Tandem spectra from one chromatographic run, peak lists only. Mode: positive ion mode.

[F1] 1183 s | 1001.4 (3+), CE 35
| m/z | rel. int. |
|---|---|
| 916.2 | 60 |
| 922.2 | 68 |
| 946.1 | 54 |
| 951.8 | 83 |
| 957.8 | 67 |
| 976.7 | 53 |
| 977.6 | 46 |
| 980.3 | 84 |
| 984.1 | 100 |
| 1318.1 | 55 |

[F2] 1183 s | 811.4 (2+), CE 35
| m/z | rel. int. |
|---|---|
| 666.1 | 35 |
| 680.1 | 98 |
| 680.9 | 24 |
| 722.7 | 24 |
| 736.2 | 60 |
| 737.0 | 100 |
| 788.1 | 22 |
| 1164.4 | 26 |
| 1165.4 | 26 |
| 1222.5 | 14 |

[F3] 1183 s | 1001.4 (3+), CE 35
| m/z | rel. int. |
|---|---|
| 921.8 | 65 |
| 942.1 | 39 |
| 948.1 | 45 |
| 951.5 | 62 |
| 957.3 | 58 |
| 978.0 | 43 |
| 980.3 | 100 |
| 983.8 | 57 |
| 1309.2 | 67 |
| 1317.9 | 50 |

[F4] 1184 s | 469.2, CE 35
| m/z | rel. int. |
|---|---|
| 271.1 | 5 |
| 289.0 | 6 |
| 306.5 | 5 |
| 307.1 | 6 |
| 371.4 | 5 |
| 431.1 | 5 |
| 432.5 | 18 |
| 433.1 | 23 |
| 451.0 | 100 |
| 458.1 | 15 |

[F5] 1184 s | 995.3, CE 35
| m/z | rel. int. |
|---|---|
| 318.0 | 51 |
| 333.0 | 100 |
| 925.5 | 57 |
| 930.6 | 64 |
| 940.6 | 86 |
| 954.4 | 55 |
| 960.8 | 77 |
| 964.4 | 81 |
| 973.9 | 79 |
| 979.7 | 59 |

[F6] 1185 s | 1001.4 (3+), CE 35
| m/z | rel. int. |
|---|---|
| 951.7 | 57 |
| 957.5 | 34 |
| 972.1 | 31 |
| 975.0 | 45 |
| 976.8 | 33 |
| 978.1 | 28 |
| 980.6 | 72 |
| 983.9 | 100 |
| 1309.6 | 39 |
| 1318.1 | 79 |

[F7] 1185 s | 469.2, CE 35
| m/z | rel. int. |
|---|---|
| 306.9 | 16 |
| 331.0 | 7 |
| 355.4 | 5 |
| 377.5 | 4 |
| 384.3 | 5 |
| 432.7 | 14 |
| 433.3 | 14 |
| 448.5 | 7 |
| 450.3 | 35 |
| 451.1 | 100 |

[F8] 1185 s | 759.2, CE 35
| m/z | rel. int. |
|---|---|
| 303.1 | 100 |
| 345.1 | 10 |
| 411.1 | 5 |
| 435.0 | 7 |
| 447.0 | 5 |
| 465.0 | 16 |
| 477.2 | 6 |
| 596.9 | 8 |
| 626.9 | 14 |
| 708.0 | 4 |

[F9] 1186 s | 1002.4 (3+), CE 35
| m/z | rel. int. |
|---|---|
| 916.4 | 30 |
| 922.1 | 48 |
| 947.6 | 33 |
| 952.2 | 55 |
| 957.7 | 56 |
| 978.5 | 43 |
| 980.4 | 66 |
| 981.0 | 41 |
| 984.3 | 100 |
| 1318.3 | 27 |

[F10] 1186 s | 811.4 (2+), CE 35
| m/z | rel. int. |
|---|---|
| 666.1 | 23 |
| 680.0 | 72 |
| 680.8 | 12 |
| 722.6 | 17 |
| 736.6 | 100 |
| 737.4 | 16 |
| 788.5 | 12 |
| 1065.3 | 9 |
| 1164.4 | 20 |
| 1165.5 | 13 |

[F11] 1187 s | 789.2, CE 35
| m/z | rel. int. |
|---|---|
| 317.0 | 3 |
| 318.1 | 15 |
| 333.2 | 100 |
| 375.1 | 5 |
| 465.1 | 4 |
| 495.1 | 6 |
| 627.0 | 4 |
| 656.4 | 3 |
| 657.0 | 5 |

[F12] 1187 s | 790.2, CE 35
| m/z | rel. int. |
|---|---|
| 318.1 | 9 |
| 333.1 | 100 |
| 334.2 | 41 |
| 376.0 | 9 |
| 462.4 | 9 |
| 465.8 | 15 |
| 496.1 | 15 |
| 656.5 | 8 |
| 680.8 | 6 |
| 762.9 | 6 |

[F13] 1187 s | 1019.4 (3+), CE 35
| m/z | rel. int. |
|---|---|
| 939.8 | 41 |
| 964.2 | 40 |
| 965.5 | 48 |
| 969.6 | 100 |
| 975.5 | 83 |
| 998.5 | 58 |
| 1001.9 | 50 |
| 1336.2 | 25 |
| 1345.5 | 37 |
| 1447.4 | 25 |

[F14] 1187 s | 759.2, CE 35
| m/z | rel. int. |
|---|---|
| 257.0 | 4 |
| 303.1 | 100 |
| 345.2 | 3 |
| 435.0 | 10 |
| 446.7 | 4 |
| 465.1 | 26 |
| 579.1 | 4 |
| 596.9 | 12 |
| 626.7 | 14 |
| 741.5 | 10 |

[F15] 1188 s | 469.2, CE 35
| m/z | rel. int. |
|---|---|
| 289.2 | 11 |
| 292.9 | 7 |
| 330.4 | 7 |
| 350.0 | 6 |
| 417.2 | 7 |
| 432.8 | 31 |
| 450.2 | 81 |
| 451.1 | 100 |
| 452.1 | 6 |
| 459.4 | 6 |

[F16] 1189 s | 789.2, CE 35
| m/z | rel. int. |
|---|---|
| 317.2 | 4 |
| 318.1 | 16 |
| 333.1 | 100 |
| 375.2 | 5 |
| 465.2 | 7 |
| 495.0 | 7 |
| 627.0 | 4 |
| 657.0 | 7 |

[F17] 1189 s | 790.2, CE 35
| m/z | rel. int. |
|---|---|
| 317.1 | 2 |
| 318.2 | 16 |
| 333.0 | 100 |
| 375.0 | 7 |
| 465.0 | 10 |
| 477.0 | 3 |
| 495.0 | 10 |
| 626.9 | 5 |
| 656.9 | 11 |

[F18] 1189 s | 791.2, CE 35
| m/z | rel. int. |
|---|---|
| 333.1 | 62 |
| 334.1 | 38 |
| 335.2 | 37 |
| 377.2 | 30 |
| 634.0 | 39 |
| 679.7 | 31 |
| 718.4 | 25 |
| 749.8 | 23 |
| 765.7 | 100 |
| 772.9 | 20 |

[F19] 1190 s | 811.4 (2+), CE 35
| m/z | rel. int. |
|---|---|
| 479.2 | 16 |
| 666.1 | 32 |
| 679.8 | 50 |
| 680.4 | 64 |
| 722.6 | 30 |
| 736.2 | 63 |
| 736.9 | 100 |
| 788.1 | 25 |
| 1164.5 | 27 |
| 1165.5 | 19 |

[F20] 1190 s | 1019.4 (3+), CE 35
| m/z | rel. int. |
|---|---|
| 934.3 | 55 |
| 939.9 | 40 |
| 959.6 | 32 |
| 964.1 | 58 |
| 969.5 | 55 |
| 970.7 | 44 |
| 975.9 | 100 |
| 994.5 | 42 |
| 998.7 | 56 |
| 1002.0 | 66 |

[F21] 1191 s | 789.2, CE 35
| m/z | rel. int. |
|---|---|
| 318.1 | 16 |
| 333.0 | 100 |
| 375.1 | 10 |
| 465.0 | 12 |
| 477.2 | 4 |
| 495.1 | 8 |
| 627.0 | 4 |
| 656.7 | 6 |

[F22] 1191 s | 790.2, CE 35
| m/z | rel. int. |
|---|---|
| 317.3 | 3 |
| 318.1 | 16 |
| 319.1 | 3 |
| 333.1 | 100 |
| 334.1 | 20 |
| 375.1 | 5 |
| 465.0 | 5 |
| 495.0 | 7 |
| 627.0 | 4 |
| 656.8 | 8 |

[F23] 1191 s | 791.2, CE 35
| m/z | rel. int. |
|---|---|
| 319.0 | 33 |
| 333.0 | 72 |
| 334.0 | 35 |
| 375.2 | 30 |
| 466.2 | 37 |
| 467.1 | 37 |
| 624.1 | 48 |
| 754.5 | 60 |
| 766.0 | 100 |
| 773.4 | 52 |

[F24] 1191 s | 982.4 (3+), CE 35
| m/z | rel. int. |
|---|---|
| 897.4 | 45 |
| 945.9 | 36 |
| 951.8 | 99 |
| 957.5 | 100 |
| 958.8 | 44 |
| 961.3 | 60 |
| 962.1 | 43 |
| 965.0 | 99 |
| 1289.6 | 87 |
| 1353.6 | 37 |

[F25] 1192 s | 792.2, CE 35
| m/z | rel. int. |
|---|---|
| 335.2 | 28 |
| 575.5 | 37 |
| 580.5 | 48 |
| 593.5 | 34 |
| 690.6 | 29 |
| 691.3 | 33 |
| 753.0 | 35 |
| 765.8 | 100 |
| 766.6 | 78 |
| 777.0 | 50 |

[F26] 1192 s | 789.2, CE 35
| m/z | rel. int. |
|---|---|
| 316.9 | 2 |
| 318.1 | 15 |
| 333.1 | 100 |
| 375.1 | 12 |
| 465.1 | 10 |
| 495.1 | 8 |
| 627.1 | 5 |
| 657.0 | 8 |

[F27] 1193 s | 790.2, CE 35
| m/z | rel. int. |
|---|---|
| 317.1 | 3 |
| 318.1 | 16 |
| 333.1 | 100 |
| 334.2 | 8 |
| 375.2 | 7 |
| 465.0 | 7 |
| 495.0 | 9 |
| 627.0 | 5 |
| 656.8 | 9 |

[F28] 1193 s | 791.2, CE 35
| m/z | rel. int. |
|---|---|
| 247.3 | 69 |
| 318.0 | 44 |
| 389.2 | 37 |
| 466.6 | 100 |
| 496.9 | 45 |
| 529.3 | 54 |
| 545.2 | 89 |
| 576.9 | 43 |
| 687.4 | 67 |
| 773.7 | 52 |

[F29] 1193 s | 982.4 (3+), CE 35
| m/z | rel. int. |
|---|---|
| 902.7 | 62 |
| 940.1 | 47 |
| 942.6 | 38 |
| 946.0 | 77 |
| 951.6 | 93 |
| 957.7 | 100 |
| 959.1 | 34 |
| 961.6 | 91 |
| 964.9 | 74 |
| 1289.4 | 58 |

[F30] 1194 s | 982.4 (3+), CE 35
| m/z | rel. int. |
|---|---|
| 902.8 | 54 |
| 945.7 | 62 |
| 951.5 | 100 |
| 957.3 | 98 |
| 958.8 | 59 |
| 960.9 | 58 |
| 961.7 | 90 |
| 964.8 | 86 |
| 1280.5 | 67 |
| 1289.3 | 76 |

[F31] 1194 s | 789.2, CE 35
| m/z | rel. int. |
|---|---|
| 317.1 | 3 |
| 318.1 | 17 |
| 333.1 | 100 |
| 375.2 | 13 |
| 465.1 | 14 |
| 477.2 | 3 |
| 495.0 | 12 |
| 626.9 | 7 |
| 657.0 | 8 |

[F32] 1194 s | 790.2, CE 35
| m/z | rel. int. |
|---|---|
| 317.0 | 2 |
| 318.0 | 16 |
| 333.1 | 100 |
| 334.1 | 7 |
| 375.1 | 6 |
| 465.1 | 7 |
| 477.1 | 3 |
| 495.0 | 9 |
| 627.0 | 5 |
| 656.8 | 10 |

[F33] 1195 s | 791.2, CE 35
| m/z | rel. int. |
|---|---|
| 290.2 | 26 |
| 300.2 | 20 |
| 333.4 | 21 |
| 335.3 | 25 |
| 345.2 | 23 |
| 569.9 | 45 |
| 680.6 | 25 |
| 690.4 | 90 |
| 701.1 | 19 |
| 765.6 | 100 |

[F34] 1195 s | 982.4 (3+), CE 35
| m/z | rel. int. |
|---|---|
| 946.0 | 60 |
| 951.4 | 62 |
| 952.2 | 46 |
| 957.8 | 100 |
| 958.8 | 56 |
| 961.7 | 78 |
| 964.3 | 39 |
| 965.3 | 89 |
| 1281.1 | 37 |
| 1290.1 | 35 |

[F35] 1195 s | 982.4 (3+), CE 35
| m/z | rel. int. |
|---|---|
| 902.6 | 33 |
| 945.8 | 34 |
| 951.6 | 61 |
| 955.4 | 51 |
| 957.3 | 100 |
| 958.9 | 45 |
| 961.4 | 61 |
| 964.7 | 79 |
| 1280.1 | 33 |
| 1289.5 | 44 |

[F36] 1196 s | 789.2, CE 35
| m/z | rel. int. |
|---|---|
| 317.1 | 3 |
| 318.1 | 18 |
| 333.1 | 100 |
| 375.2 | 11 |
| 465.1 | 13 |
| 477.1 | 3 |
| 495.1 | 9 |
| 627.0 | 6 |
| 656.8 | 11 |

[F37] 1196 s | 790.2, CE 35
| m/z | rel. int. |
|---|---|
| 317.0 | 2 |
| 318.0 | 17 |
| 333.1 | 100 |
| 334.1 | 7 |
| 375.1 | 6 |
| 465.1 | 7 |
| 477.1 | 2 |
| 494.9 | 8 |
| 626.9 | 5 |
| 656.8 | 8 |

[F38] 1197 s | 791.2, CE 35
| m/z | rel. int. |
|---|---|
| 291.2 | 21 |
| 319.2 | 33 |
| 333.2 | 100 |
| 334.1 | 27 |
| 335.0 | 54 |
| 460.0 | 19 |
| 497.3 | 22 |
| 689.6 | 19 |
| 691.6 | 20 |
| 758.2 | 69 |

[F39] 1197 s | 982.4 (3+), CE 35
| m/z | rel. int. |
|---|---|
| 897.1 | 36 |
| 902.8 | 62 |
| 928.5 | 33 |
| 946.0 | 46 |
| 951.7 | 54 |
| 957.6 | 100 |
| 961.9 | 70 |
| 964.6 | 45 |
| 965.3 | 89 |
| 1290.1 | 41 |

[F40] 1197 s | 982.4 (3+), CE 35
| m/z | rel. int. |
|---|---|
| 890.6 | 29 |
| 922.2 | 40 |
| 945.7 | 30 |
| 951.5 | 43 |
| 957.3 | 100 |
| 961.4 | 58 |
| 964.5 | 75 |
| 1289.4 | 45 |
| 1353.5 | 28 |
| 1391.2 | 32 |

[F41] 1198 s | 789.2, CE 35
| m/z | rel. int. |
|---|---|
| 317.4 | 3 |
| 318.2 | 14 |
| 333.0 | 100 |
| 375.1 | 8 |
| 465.1 | 7 |
| 495.0 | 8 |
| 626.9 | 4 |
| 656.9 | 6 |

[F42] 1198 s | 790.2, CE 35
| m/z | rel. int. |
|---|---|
| 317.2 | 3 |
| 318.1 | 12 |
| 333.1 | 100 |
| 375.2 | 9 |
| 465.1 | 15 |
| 477.1 | 2 |
| 495.1 | 11 |
| 627.0 | 6 |
| 656.8 | 10 |

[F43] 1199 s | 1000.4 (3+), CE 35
| m/z | rel. int. |
|---|---|
| 921.0 | 18 |
| 946.1 | 33 |
| 951.6 | 18 |
| 969.8 | 70 |
| 975.5 | 100 |
| 979.2 | 32 |
| 982.6 | 22 |
| 983.4 | 31 |
| 1299.2 | 19 |
| 1316.6 | 35 |

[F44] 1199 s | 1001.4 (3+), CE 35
| m/z | rel. int. |
|---|---|
| 920.9 | 31 |
| 964.1 | 46 |
| 966.7 | 31 |
| 969.3 | 33 |
| 970.2 | 42 |
| 975.6 | 100 |
| 979.8 | 96 |
| 983.1 | 64 |
| 1316.7 | 52 |
| 1419.2 | 36 |

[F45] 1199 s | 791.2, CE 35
| m/z | rel. int. |
|---|---|
| 333.2 | 60 |
| 343.5 | 35 |
| 628.0 | 38 |
| 641.4 | 35 |
| 646.4 | 40 |
| 658.5 | 33 |
| 700.1 | 34 |
| 721.3 | 100 |
| 764.8 | 51 |
| 773.4 | 86 |

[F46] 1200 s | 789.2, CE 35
| m/z | rel. int. |
|---|---|
| 317.1 | 3 |
| 318.1 | 17 |
| 333.1 | 100 |
| 375.2 | 6 |
| 465.1 | 6 |
| 477.2 | 3 |
| 495.0 | 9 |
| 626.8 | 3 |
| 656.9 | 8 |

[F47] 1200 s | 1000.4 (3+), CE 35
| m/z | rel. int. |
|---|---|
| 920.9 | 54 |
| 963.8 | 40 |
| 966.0 | 28 |
| 969.7 | 59 |
| 975.5 | 100 |
| 979.5 | 53 |
| 982.7 | 24 |
| 1316.5 | 57 |
| 1418.4 | 21 |
| 1443.6 | 24 |

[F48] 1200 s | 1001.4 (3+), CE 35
| m/z | rel. int. |
|---|---|
| 946.6 | 62 |
| 964.1 | 51 |
| 969.4 | 46 |
| 970.2 | 94 |
| 975.8 | 100 |
| 976.4 | 43 |
| 979.6 | 47 |
| 982.8 | 62 |
| 985.6 | 38 |
| 1316.6 | 62 |

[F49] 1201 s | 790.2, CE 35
| m/z | rel. int. |
|---|---|
| 318.2 | 10 |
| 333.1 | 100 |
| 334.2 | 63 |
| 466.1 | 20 |
| 477.5 | 7 |
| 496.1 | 7 |
| 658.0 | 19 |
| 672.7 | 7 |
| 768.6 | 21 |
| 773.2 | 7 |

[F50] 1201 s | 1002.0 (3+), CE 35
| m/z | rel. int. |
|---|---|
| 921.9 | 51 |
| 961.5 | 38 |
| 964.9 | 37 |
| 970.6 | 100 |
| 976.3 | 92 |
| 977.2 | 27 |
| 980.6 | 40 |
| 983.6 | 36 |
| 1317.7 | 50 |
| 1420.1 | 33 |

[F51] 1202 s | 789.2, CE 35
| m/z | rel. int. |
|---|---|
| 317.1 | 3 |
| 318.2 | 14 |
| 333.0 | 100 |
| 375.2 | 6 |
| 465.0 | 6 |
| 495.0 | 7 |
| 626.9 | 3 |
| 656.8 | 9 |

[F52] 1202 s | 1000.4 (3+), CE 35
| m/z | rel. int. |
|---|---|
| 920.9 | 72 |
| 945.8 | 37 |
| 960.4 | 44 |
| 963.8 | 60 |
| 969.6 | 100 |
| 975.4 | 79 |
| 976.1 | 29 |
| 979.7 | 92 |
| 982.7 | 42 |
| 1317.0 | 33 |

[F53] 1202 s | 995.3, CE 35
| m/z | rel. int. |
|---|---|
| 318.1 | 13 |
| 333.1 | 100 |
| 339.1 | 28 |
| 495.2 | 16 |
| 500.4 | 25 |
| 501.0 | 50 |
| 799.3 | 11 |
| 801.2 | 14 |
| 915.7 | 16 |
| 975.0 | 21 |

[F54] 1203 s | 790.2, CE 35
| m/z | rel. int. |
|---|---|
| 244.5 | 14 |
| 318.2 | 29 |
| 319.2 | 32 |
| 333.1 | 100 |
| 334.1 | 50 |
| 346.2 | 11 |
| 466.2 | 37 |
| 627.6 | 13 |
| 659.3 | 11 |
| 770.2 | 23 |

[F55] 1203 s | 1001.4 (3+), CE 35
| m/z | rel. int. |
|---|---|
| 920.8 | 27 |
| 951.5 | 22 |
| 960.4 | 22 |
| 964.3 | 50 |
| 969.9 | 60 |
| 975.4 | 36 |
| 976.0 | 100 |
| 979.7 | 49 |
| 983.2 | 26 |
| 1316.7 | 24 |

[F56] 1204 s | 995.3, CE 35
| m/z | rel. int. |
|---|---|
| 317.2 | 21 |
| 318.3 | 46 |
| 333.1 | 100 |
| 339.0 | 56 |
| 459.1 | 16 |
| 495.1 | 36 |
| 500.9 | 40 |
| 832.6 | 28 |
| 957.6 | 16 |
| 974.5 | 16 |

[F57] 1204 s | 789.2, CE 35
| m/z | rel. int. |
|---|---|
| 317.0 | 3 |
| 318.1 | 20 |
| 333.1 | 100 |
| 375.2 | 6 |
| 465.1 | 8 |
| 477.2 | 3 |
| 495.1 | 8 |
| 627.1 | 4 |
| 657.0 | 9 |

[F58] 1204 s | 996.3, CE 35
| m/z | rel. int. |
|---|---|
| 317.3 | 47 |
| 339.0 | 66 |
| 375.0 | 34 |
| 726.0 | 46 |
| 792.1 | 42 |
| 862.3 | 66 |
| 866.8 | 100 |
| 951.6 | 42 |
| 965.9 | 39 |
| 967.4 | 31 |

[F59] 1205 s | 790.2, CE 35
| m/z | rel. int. |
|---|---|
| 318.1 | 7 |
| 333.1 | 75 |
| 334.2 | 100 |
| 375.5 | 11 |
| 456.2 | 9 |
| 466.1 | 7 |
| 495.3 | 14 |
| 684.9 | 9 |
| 747.9 | 14 |
| 772.5 | 20 |

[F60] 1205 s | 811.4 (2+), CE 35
| m/z | rel. int. |
|---|---|
| 666.0 | 25 |
| 680.0 | 66 |
| 680.9 | 11 |
| 723.0 | 12 |
| 736.5 | 100 |
| 737.4 | 18 |
| 788.1 | 16 |
| 1164.5 | 18 |
| 1165.5 | 16 |
| 1221.5 | 11 |

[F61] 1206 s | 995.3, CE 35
| m/z | rel. int. |
|---|---|
| 318.0 | 23 |
| 321.0 | 9 |
| 333.1 | 100 |
| 339.1 | 63 |
| 495.0 | 22 |
| 500.9 | 52 |
| 662.7 | 9 |
| 863.3 | 6 |
| 864.6 | 21 |
| 884.1 | 18 |

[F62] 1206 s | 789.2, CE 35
| m/z | rel. int. |
|---|---|
| 317.6 | 8 |
| 318.2 | 12 |
| 333.1 | 100 |
| 375.2 | 4 |
| 465.2 | 4 |
| 495.1 | 8 |
| 627.1 | 6 |
| 656.9 | 7 |
| 709.9 | 2 |

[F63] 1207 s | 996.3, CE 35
| m/z | rel. int. |
|---|---|
| 334.5 | 25 |
| 339.1 | 53 |
| 833.8 | 49 |
| 935.8 | 30 |
| 946.9 | 71 |
| 955.5 | 77 |
| 961.5 | 100 |
| 966.4 | 41 |
| 968.5 | 45 |
| 978.1 | 26 |

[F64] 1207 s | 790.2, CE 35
| m/z | rel. int. |
|---|---|
| 318.1 | 26 |
| 319.1 | 23 |
| 333.1 | 100 |
| 334.2 | 73 |
| 376.4 | 23 |
| 628.6 | 26 |
| 738.4 | 28 |
| 740.8 | 20 |
| 743.8 | 38 |
| 765.6 | 21 |

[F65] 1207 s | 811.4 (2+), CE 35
| m/z | rel. int. |
|---|---|
| 665.8 | 13 |
| 666.5 | 16 |
| 680.1 | 72 |
| 680.9 | 14 |
| 723.0 | 13 |
| 736.6 | 100 |
| 737.5 | 20 |
| 788.1 | 17 |
| 1164.5 | 19 |
| 1165.5 | 15 |

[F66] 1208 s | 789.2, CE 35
| m/z | rel. int. |
|---|---|
| 317.1 | 3 |
| 318.1 | 17 |
| 333.1 | 100 |
| 375.3 | 4 |
| 495.1 | 5 |
| 657.0 | 5 |
| 743.4 | 3 |

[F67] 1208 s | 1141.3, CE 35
| m/z | rel. int. |
|---|---|
| 1011.5 | 5 |
| 1054.5 | 4 |
| 1082.5 | 100 |
| 1083.6 | 40 |
| 1113.6 | 2 |
| 1122.5 | 40 |
| 1123.6 | 18 |

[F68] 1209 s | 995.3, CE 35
| m/z | rel. int. |
|---|---|
| 333.2 | 100 |
| 339.0 | 58 |
| 501.1 | 74 |
| 648.3 | 50 |
| 689.0 | 60 |
| 753.2 | 45 |
| 784.4 | 48 |
| 864.5 | 42 |
| 966.7 | 35 |
| 977.0 | 56 |

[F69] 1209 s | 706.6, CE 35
| m/z | rel. int. |
|---|---|
| 607.0 | 100 |
| 612.1 | 45 |
| 654.1 | 23 |
| 658.5 | 43 |
| 661.2 | 31 |
| 680.3 | 42 |
| 682.1 | 30 |
| 683.7 | 36 |
| 684.7 | 33 |

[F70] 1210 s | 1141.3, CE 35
| m/z | rel. int. |
|---|---|
| 1011.4 | 8 |
| 1012.6 | 4 |
| 1054.7 | 6 |
| 1081.9 | 16 |
| 1082.6 | 100 |
| 1083.6 | 56 |
| 1112.4 | 2 |
| 1122.5 | 37 |
| 1123.6 | 32 |

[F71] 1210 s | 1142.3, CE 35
| m/z | rel. int. |
|---|---|
| 881.5 | 2 |
| 1012.6 | 7 |
| 1055.5 | 5 |
| 1079.7 | 4 |
| 1082.7 | 12 |
| 1083.5 | 100 |
| 1084.6 | 31 |
| 1113.5 | 4 |
| 1123.5 | 39 |
| 1124.5 | 17 |

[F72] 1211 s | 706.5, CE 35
| m/z | rel. int. |
|---|---|
| 600.9 | 34 |
| 606.9 | 100 |
| 607.6 | 41 |
| 654.1 | 43 |
| 658.3 | 47 |
| 663.3 | 34 |
| 673.2 | 32 |
| 680.1 | 47 |
| 683.6 | 72 |
| 689.2 | 34 |

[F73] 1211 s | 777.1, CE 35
| m/z | rel. int. |
|---|---|
| 606.9 | 100 |
| 682.3 | 36 |
| 683.6 | 32 |
| 721.4 | 19 |
| 730.0 | 25 |
| 736.5 | 20 |
| 739.5 | 22 |
| 746.3 | 25 |
| 748.6 | 34 |
| 752.1 | 35 |

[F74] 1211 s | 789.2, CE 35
| m/z | rel. int. |
|---|---|
| 318.2 | 18 |
| 333.1 | 100 |
| 375.0 | 8 |
| 465.2 | 9 |
| 495.1 | 15 |
| 609.2 | 4 |
| 656.7 | 9 |
| 750.7 | 10 |
| 771.1 | 5 |
| 772.0 | 9 |

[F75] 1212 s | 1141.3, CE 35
| m/z | rel. int. |
|---|---|
| 915.5 | 2 |
| 1011.5 | 3 |
| 1054.5 | 5 |
| 1082.4 | 100 |
| 1083.6 | 40 |
| 1122.5 | 37 |
| 1123.6 | 14 |

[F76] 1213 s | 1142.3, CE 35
| m/z | rel. int. |
|---|---|
| 1012.5 | 7 |
| 1055.3 | 6 |
| 1056.5 | 2 |
| 1082.8 | 23 |
| 1083.6 | 100 |
| 1084.7 | 29 |
| 1113.5 | 3 |
| 1123.5 | 48 |
| 1124.5 | 17 |

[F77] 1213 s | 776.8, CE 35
| m/z | rel. int. |
|---|---|
| 606.6 | 100 |
| 611.8 | 63 |
| 683.9 | 47 |
| 718.5 | 47 |
| 741.5 | 51 |
| 746.1 | 72 |
| 748.3 | 94 |
| 749.3 | 51 |
| 751.7 | 58 |
| 760.2 | 42 |

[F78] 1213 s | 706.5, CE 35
| m/z | rel. int. |
|---|---|
| 601.0 | 45 |
| 606.9 | 100 |
| 607.6 | 45 |
| 612.0 | 53 |
| 658.2 | 99 |
| 663.2 | 36 |
| 671.7 | 38 |
| 681.9 | 36 |
| 682.6 | 88 |
| 683.7 | 91 |

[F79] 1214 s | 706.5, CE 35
| m/z | rel. int. |
|---|---|
| 606.7 | 100 |
| 612.0 | 32 |
| 647.3 | 47 |
| 654.0 | 38 |
| 682.2 | 38 |
| 683.4 | 41 |
| 684.3 | 84 |
| 686.4 | 33 |
| 690.6 | 30 |

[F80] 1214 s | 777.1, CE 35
| m/z | rel. int. |
|---|---|
| 606.9 | 100 |
| 612.2 | 34 |
| 650.2 | 48 |
| 741.0 | 34 |
| 743.6 | 38 |
| 744.5 | 33 |
| 748.3 | 39 |
| 749.3 | 71 |
| 751.8 | 46 |
| 759.7 | 76 |

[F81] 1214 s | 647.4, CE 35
| m/z | rel. int. |
|---|---|
| 607.1 | 100 |
| 612.0 | 70 |
| 631.8 | 39 |

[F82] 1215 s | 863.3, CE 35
| m/z | rel. int. |
|---|---|
| 606.8 | 45 |
| 714.1 | 33 |
| 764.7 | 76 |
| 790.8 | 57 |
| 794.9 | 74 |
| 802.9 | 32 |
| 811.3 | 40 |
| 833.4 | 41 |
| 841.0 | 100 |
| 845.1 | 33 |

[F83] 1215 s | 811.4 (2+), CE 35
| m/z | rel. int. |
|---|---|
| 665.8 | 16 |
| 666.5 | 14 |
| 680.0 | 65 |
| 681.0 | 15 |
| 722.6 | 20 |
| 736.5 | 100 |
| 737.4 | 21 |
| 1164.5 | 19 |
| 1165.5 | 13 |
| 1221.5 | 13 |

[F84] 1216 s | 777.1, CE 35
| m/z | rel. int. |
|---|---|
| 606.8 | 97 |
| 682.4 | 53 |
| 719.3 | 42 |
| 721.1 | 48 |
| 730.3 | 59 |
| 742.1 | 48 |
| 747.8 | 55 |
| 752.0 | 33 |
| 760.1 | 100 |

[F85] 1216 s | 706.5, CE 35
| m/z | rel. int. |
|---|---|
| 607.0 | 100 |
| 612.1 | 32 |
| 676.1 | 18 |
| 678.8 | 17 |
| 680.4 | 19 |
| 682.2 | 53 |
| 683.9 | 23 |
| 684.7 | 19 |
| 693.7 | 18 |

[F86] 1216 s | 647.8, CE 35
| m/z | rel. int. |
|---|---|
| 606.8 | 100 |
| 612.1 | 50 |
| 626.7 | 66 |
| 632.2 | 62 |
| 633.5 | 81 |

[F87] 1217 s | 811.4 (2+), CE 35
| m/z | rel. int. |
|---|---|
| 666.1 | 21 |
| 680.0 | 64 |
| 680.9 | 11 |
| 723.1 | 9 |
| 736.6 | 100 |
| 737.5 | 15 |
| 1065.4 | 10 |
| 1164.5 | 18 |
| 1165.5 | 15 |
| 1221.5 | 10 |

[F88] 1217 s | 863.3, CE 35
| m/z | rel. int. |
|---|---|
| 607.0 | 71 |
| 764.6 | 72 |
| 790.6 | 75 |
| 795.3 | 100 |
| 819.7 | 58 |
| 829.1 | 53 |
| 831.3 | 66 |
| 841.1 | 73 |
| 842.1 | 76 |
| 847.3 | 87 |

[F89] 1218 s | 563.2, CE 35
| m/z | rel. int. |
|---|---|
| 387.2 | 23 |
| 441.8 | 23 |
| 446.4 | 22 |
| 450.6 | 36 |
| 453.3 | 55 |
| 474.6 | 41 |
| 475.2 | 29 |
| 531.7 | 52 |
| 533.6 | 100 |
| 546.3 | 26 |

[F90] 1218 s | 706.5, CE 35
| m/z | rel. int. |
|---|---|
| 593.5 | 30 |
| 606.8 | 100 |
| 612.0 | 37 |
| 650.1 | 30 |
| 658.6 | 48 |
| 663.2 | 34 |
| 682.2 | 31 |
| 684.4 | 39 |
| 686.5 | 37 |
| 690.9 | 35 |

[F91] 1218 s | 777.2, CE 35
| m/z | rel. int. |
|---|---|
| 607.0 | 100 |
| 682.3 | 35 |
| 714.0 | 54 |
| 718.3 | 35 |
| 721.3 | 41 |
| 743.7 | 44 |
| 748.4 | 76 |
| 752.2 | 47 |
| 759.5 | 76 |
| 760.4 | 38 |

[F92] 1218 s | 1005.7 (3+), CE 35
| m/z | rel. int. |
|---|---|
| 926.3 | 57 |
| 960.2 | 32 |
| 966.3 | 33 |
| 969.3 | 59 |
| 975.0 | 49 |
| 976.0 | 50 |
| 981.0 | 94 |
| 982.6 | 36 |
| 985.1 | 100 |
| 988.4 | 87 |

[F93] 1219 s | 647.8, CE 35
| m/z | rel. int. |
|---|---|
| 606.9 | 67 |
| 612.1 | 100 |
| 630.4 | 71 |
| 631.5 | 56 |

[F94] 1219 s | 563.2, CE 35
| m/z | rel. int. |
|---|---|
| 371.1 | 51 |
| 385.0 | 55 |
| 433.2 | 63 |
| 484.4 | 61 |
| 485.0 | 47 |
| 488.3 | 92 |
| 519.3 | 53 |
| 533.4 | 90 |
| 534.3 | 51 |
| 545.2 | 100 |

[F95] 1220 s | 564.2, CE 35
| m/z | rel. int. |
|---|---|
| 284.4 | 25 |
| 385.5 | 15 |
| 424.3 | 11 |
| 434.9 | 11 |
| 477.8 | 42 |
| 493.1 | 14 |
| 534.6 | 100 |
| 535.4 | 33 |
| 552.4 | 16 |
| 555.0 | 12 |

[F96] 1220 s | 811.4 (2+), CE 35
| m/z | rel. int. |
|---|---|
| 666.1 | 31 |
| 679.8 | 43 |
| 680.5 | 59 |
| 722.7 | 22 |
| 736.3 | 60 |
| 737.0 | 100 |
| 788.1 | 22 |
| 1164.5 | 28 |
| 1165.5 | 21 |
| 1222.4 | 13 |

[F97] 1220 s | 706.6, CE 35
| m/z | rel. int. |
|---|---|
| 606.9 | 100 |
| 611.8 | 33 |
| 655.9 | 47 |
| 658.1 | 38 |
| 682.3 | 60 |
| 683.5 | 33 |
| 686.4 | 27 |
| 690.9 | 34 |

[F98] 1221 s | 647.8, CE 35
| m/z | rel. int. |
|---|---|
| 593.6 | 57 |
| 606.9 | 100 |
| 612.2 | 73 |
| 630.7 | 68 |
| 632.1 | 53 |

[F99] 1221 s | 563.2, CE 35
| m/z | rel. int. |
|---|---|
| 386.5 | 14 |
| 401.3 | 18 |
| 410.7 | 19 |
| 413.3 | 18 |
| 476.0 | 39 |
| 498.8 | 20 |
| 533.7 | 100 |
| 534.4 | 56 |
| 544.7 | 15 |
| 551.0 | 15 |

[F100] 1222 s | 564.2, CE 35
| m/z | rel. int. |
|---|---|
| 392.3 | 45 |
| 415.2 | 39 |
| 433.4 | 100 |
| 436.5 | 30 |
| 469.5 | 38 |
| 532.3 | 74 |
| 534.7 | 30 |
| 542.2 | 52 |
| 545.4 | 75 |
| 546.7 | 53 |

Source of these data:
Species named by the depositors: Spinacia oleracea
Acquired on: LTQ-FT (Thermo Fisher Scientific)
Sample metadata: organism: Spinacia oleracea; treatment: normal film; cultivar: Wasesaradaakari; tissue: leaf
